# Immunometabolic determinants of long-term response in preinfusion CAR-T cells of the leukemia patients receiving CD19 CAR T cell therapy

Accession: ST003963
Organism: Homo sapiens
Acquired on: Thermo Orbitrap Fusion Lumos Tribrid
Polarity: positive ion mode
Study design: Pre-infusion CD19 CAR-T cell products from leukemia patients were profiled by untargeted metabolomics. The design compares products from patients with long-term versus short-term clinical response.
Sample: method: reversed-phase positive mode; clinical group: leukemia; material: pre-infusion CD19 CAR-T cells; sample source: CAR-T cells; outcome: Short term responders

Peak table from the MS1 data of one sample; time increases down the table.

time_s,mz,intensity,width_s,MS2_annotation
267,715.7955,2.4e6,3,
267,716.0818,2.1e6,3,
267,626.4471,1.6e6,3,
267,626.5725,1.5e6,3,
267,834.7599,1.4e6,3,
267,721.6559,1.3e6,3,
269,343.1105,4.8e6,3,
269,349.1277,3.0e6,3,
269,248.0313,1.7e6,3,
269,495.1887,1.4e6,3,
270,329.1216,5.1e6,3,
270,358.0751,2.5e6,3,
270,122.0964,2.0e6,6,
270,197.0492,1.8e6,5,
270,327.1330,1.3e6,3,
270,706.2267,1.1e7,3,
270,706.0837,1.1e7,3,
270,705.9406,8.3e6,3,
270,617.9489,7.5e6,3,
270,706.3698,7.3e6,3,
270,823.5961,6.8e6,3,
270,617.8237,6.6e6,3,
270,618.0742,6.5e6,3,
270,618.1994,5.4e6,3,
270,823.4291,5.4e6,3,
270,706.5130,4.7e6,3,
270,823.9302,4.3e6,3,
270,988.1130,4.0e6,3,
270,705.7974,3.4e6,3,
270,988.3135,3.3e6,3,
270,1234.8885,2.8e6,3,
270,988.5140,2.5e6,3,
270,706.6563,2.5e6,3,
270,987.9127,2.5e6,3,
270,617.6982,2.4e6,3,
270,823.2620,2.3e6,3,
270,188.0707,2.2e6,3,
270,618.4501,2.2e6,3,
270,1234.6377,1.7e6,3,
270,988.7145,1.7e6,3,
270,1235.3896,1.7e6,3,
274,131.1178,1.7e6,119,C6H15N2O+
274,208.1162,4.5e7,4,
275,124.0523,2.5e6,32,
275,122.0964,1.9e6,20,
281,118.0862,1.3e6,6,
282,123.0553,1.9e6,9,C6H7N2O+
286,136.0617,4.5e6,10,Adenine; C5H5N5 [M+H]+
287,130.1590,5.6e6,5,
288,114.0913,4.1e6,3,C6H12NO+
291,118.0862,1.4e6,16,
291,114.0913,1.4e6,4,C6H12NO+
291,249.1428,1.3e6,3,
292,123.0553,1.8e6,4,
296,232.1163,7.8e6,3,
297,123.0553,1.8e6,5,
299,138.0913,1.6e6,7,
300,122.0965,1.6e6,9,
301,136.0617,4.2e6,15,Adenine; C5H5N5 [M+H]+
303,124.0523,2.2e6,24,
304,122.0964,1.5e6,11,
305,118.0862,1.3e6,9,
310,123.0553,1.7e6,19,
312,136.0617,4.3e6,15,Adenine; C5H5N5 [M+H]+
313,218.2115,3.8e6,3,C12H28NO2+
315,779.6102,1.7e6,3,
315,779.5193,1.6e6,4,
315,779.7014,1.3e6,4,
316,714.7268,1.5e6,3,
316,714.6436,1.3e6,3,
321,122.0964,1.3e6,3,
321,192.1020,1.4e6,7,C11H14NO2+
321,118.0862,1.3e6,8,
325,118.0862,1.3e6,9,
326,124.0523,2.0e6,20,
326,123.0553,1.7e6,4,
331,122.0964,1.3e6,10,
332,123.0553,1.6e6,80,C6H7N2O+
336,209.1002,1.6e6,3,
336,121.0841,1.4e6,2,
336,118.0862,1.3e6,4,
340,247.1078,2.1e6,3,N-Acetyltryptophan; C13H14N2O3 [M+H]+
343,136.0617,3.6e6,6,Adenine; C5H5N5 [M+H]+
347,124.0523,1.8e6,16,
358,122.0964,1.3e6,6,
359,163.1328,3.0e6,3,
359,185.1150,1.8e6,3,
360,136.0614,3.6e6,13,Adenine; C5H5N5 [M+H]+
363,186.2217,2.4e7,3,Tributylamine; C12H27N [M+H]+
365,1120.1955,1.4e6,3,
365,1200.2821,1.3e6,4,
368,202.2148,1.5e8,3,
368,142.1578,4.1e6,3,C9H20N+
368,403.4224,3.2e6,2,
372,136.0617,3.3e6,7,C5H6N5+
372,118.0862,1.3e6,21,
383,311.1650,1.5e6,39,
383,122.0963,1.3e6,30,
385,271.1724,1.7e6,39,C15H27O2S+
395,122.0964,1.3e6,4,
398,246.2429,1.9e6,3,C14H32NO2+
401,269.1569,3.5e6,29,C15H25O2S+
401,118.0862,1.3e6,9,
405,122.0964,1.3e6,12,
406,136.0617,3.3e6,4,
409,124.0869,9.9e6,3,C6H10N3+
409,140.0818,2.8e6,3,C6H10N3O+
412,136.0617,3.8e6,116,Adenine; C5H5N5 [M+H]+
412,226.1803,2.0e6,3,
416,124.0869,1.2e7,3,
418,139.0753,2.0e6,6,
418,122.0964,1.3e6,4,
419,118.0862,1.4e6,4,
422,118.0862,1.4e6,8,
425,122.0964,1.3e6,3,
429,122.0964,1.4e6,4,
433,274.2742,4.3e6,3,
434,230.2480,2.2e6,3,
435,118.0862,1.5e6,9,
435,122.0964,1.4e6,9,
435,290.2691,1.4e6,3,
436,124.0869,9.0e6,2,
436,140.0818,2.3e6,4,
438,443.2331,4.4e6,3,C28H31N2O3+
439,257.1932,6.6e6,16,
439,295.1702,3.3e6,15,
439,239.1827,2.6e6,16,
439,297.1859,1.8e6,17,
439,299.2039,1.5e6,21,C17H31O2S+
439,118.0862,1.4e6,4,
442,124.0869,2.7e7,4,
442,140.0818,3.4e6,6,C6H10N3O+
446,124.0524,1.4e6,8,
453,124.0524,1.4e6,5,
453,111.0916,1.4e6,3,C6H11N2+
454,158.1539,1.6e6,2,
456,111.0916,1.3e6,6,C6H11N2+
457,124.0524,1.4e6,5,
459,269.1932,3.4e6,17,C16H29OS+
459,295.1702,3.0e6,7,
459,281.1932,2.4e6,43,C17H29OS+
460,140.0817,3.5e6,3,C6H10N3O+
461,387.1804,4.4e6,3,
461,409.1624,1.5e6,3,
461,302.3056,1.3e6,3,
465,255.1776,1.5e7,18,C15H27OS+
467,122.0964,1.5e6,6,
470,449.3489,4.8e6,3,
471,124.0869,1.2e7,3,C6H10N3+
471,140.0818,2.5e6,2,C6H10N3O+
472,376.2596,3.7e7,4,C21H34N3O3+
472,393.2862,9.3e6,4,
473,124.0523,1.3e6,13,
474,122.0964,1.3e6,7,
476,124.0869,7.4e6,6,C6H10N3+
476,140.0818,1.3e6,5,C6H10N3O+
484,415.2118,6.4e7,3,
484,437.1936,1.7e7,3,
484,432.2382,1.5e7,3,
484,387.1933,8.2e6,3,
484,460.2696,6.5e6,3,C26H38NO6+
484,119.0855,5.5e6,3,
484,453.1676,3.5e6,3,
484,473.2647,2.5e6,3,
484,409.1754,2.3e6,2,
484,281.1384,1.8e6,3,C15H21O5+
484,135.0803,1.3e6,3,
485,338.3420,5.3e6,25,FA 22:1 amide; C22H43NO [M+H]+
485,488.3009,1.4e6,3,
486,122.0964,1.5e6,9,
489,124.0869,2.7e6,3,
494,122.0964,1.4e6,3,C8H12N+
495,415.2118,6.3e6,7,
495,437.1937,3.6e6,7,
499,118.0862,1.3e6,8,
501,124.0869,3.6e6,4,
502,124.0869,1.9e6,2,
505,124.0869,3.6e6,3,
505,116.0525,1.5e6,10,
508,437.1938,1.4e6,4,
513,124.0869,7.1e6,6,
513,524.3714,2.7e6,17,LPC 18:0; C26H54NO7P [M+H]+
513,116.0525,2.1e6,9,
514,284.3313,4.6e6,3,C19H42N+
516,122.0964,1.4e6,7,C8H12N+
517,118.0862,1.3e6,4,
518,298.3470,1.6e6,3,C20H44N+
524,122.0964,1.4e6,9,C8H12N+
524,118.0862,1.4e6,25,
528,116.0525,2.6e6,22,
529,458.4207,1.7e6,4,C27H56NO4+
529,241.1983,4.3e7,42,
530,124.0869,3.3e6,4,
532,122.0964,1.6e6,6,C8H12N+
536,124.0869,6.0e6,3,
537,760.5851,4.1e7,58,PC 34:1; C42H82NO8P [M+H]+
537,758.5696,1.4e7,57,C42H81NO8P+
537,786.6008,1.1e7,63,PC 36:2; C44H84NO8P [M+H]+
537,782.5679,7.4e6,50,C42H82NNaO8P+
537,732.5543,5.7e6,62,
